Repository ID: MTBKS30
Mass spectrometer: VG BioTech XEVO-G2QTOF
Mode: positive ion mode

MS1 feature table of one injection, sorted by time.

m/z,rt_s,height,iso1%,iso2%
326.380,562,3.5e2,-,-
354.277,562,3.2e2,-,-
483.268,562,2.8e2,28,-
101.073,562,1.4e2,-,-
147.927,562,2.3e2,-,-
267.170,562,1.9e2,-,-
116.069,562,1.6e2,-,-
335.260,563,2.5e2,-,-
156.990,563,2.4e2,-,-
554.282,563,2.3e2,-,-
262.221,563,1.6e2,-,-
256.914,563,1.3e2,-,-
286.123,563,2.1e2,-,-
203.178,563,1.3e2,-,-
291.610,564,2.2e2,-,-
532.335,564,2.0e2,-,-
532.354,564,1.9e2,-,-
255.235,564,2.0e2,-,-
149.934,564,1.8e2,-,-
277.212,564,1.5e2,-,-
290.616,565,2.4e2,-,-
112.515,565,1.5e2,-,-
623.250,565,4.4e2,-,-
148.061,565,2.5e2,-,-
99.513,565,1.8e2,-,-
447.254,566,2.9e2,-,-
313.270,566,2.6e2,-,-
141.984,566,2.7e2,-,-
483.280,566,2.6e2,-,-
331.278,566,2.0e2,-,-
624.243,566,1.4e2,-,-
356.157,567,1.9e2,-,-
203.181,567,1.6e2,-,-
251.141,567,1.4e2,-,-
312.265,568,4.2e2,-,-
353.273,568,3.3e2,-,-
110.020,568,2.0e2,-,-
190.959,568,2.0e2,-,-
504.302,568,1.3e2,-,-
331.288,568,2.9e2,-,-
188.957,568,1.6e2,-,-
701.260,568,1.6e2,-,-
281.248,569,2.2e2,-,-
131.533,569,2.1e2,-,-
149.932,569,1.9e2,-,-
691.214,569,1.8e2,-,-
147.932,569,1.4e2,-,-
719.214,569,1.3e2,-,-
109.521,569,1.7e2,-,-
690.231,569,1.4e2,-,-
112.519,570,3.8e2,-,-
186.979,570,3.3e2,-,-
705.206,570,2.6e2,-,-
158.963,570,2.1e2,-,-
701.242,570,1.7e2,-,-
290.613,571,2.6e2,-,-
101.071,571,1.6e2,-,-
283.263,571,1.3e2,-,-
91.504,571,2.3e2,-,-
689.226,571,1.4e2,-,-
689.204,572,2.7e2,-,-
707.215,572,1.4e2,-,-
156.990,572,1.8e2,-,-
142.988,572,1.4e2,-,-
147.078,573,2.4e2,-,-
255.238,573,1.5e2,-,-
483.277,573,2.2e2,-,-
94.045,573,1.5e2,-,-
312.262,573,3.5e2,-,-
312.255,573,2.6e2,-,-
135.081,573,2.3e2,-,-
447.244,573,2.2e2,-,-
176.091,573,1.6e2,-,-
149.928,574,1.6e2,-,-
279.232,574,5.2e2,-,-
158.959,574,2.6e2,-,-
148.060,574,2.1e2,-,-
153.127,574,1.4e2,-,-
532.329,575,1.3e2,-,-
329.271,575,2.2e2,-,-
281.253,575,1.9e2,-,-
223.988,575,2.6e2,-,-
142.121,575,2.0e2,-,-
163.041,575,1.8e2,-,-
140.996,575,2.1e2,-,-
169.089,575,2.1e2,-,-
251.140,575,2.0e2,-,-
329.264,575,2.0e2,-,-
290.612,576,3.5e2,-,-
188.953,576,1.5e2,-,-
147.930,576,1.9e2,-,-
227.199,576,1.4e2,-,-
85.075,576,2.2e2,-,-
354.409,577,7.8e2,26,-
112.517,577,3.4e2,-,-
496.343,577,3.7e2,-,-
153.128,577,1.4e2,-,-
186.987,577,1.7e2,-,-
312.256,577,2.2e2,-,-
203.179,577,2.1e2,-,-
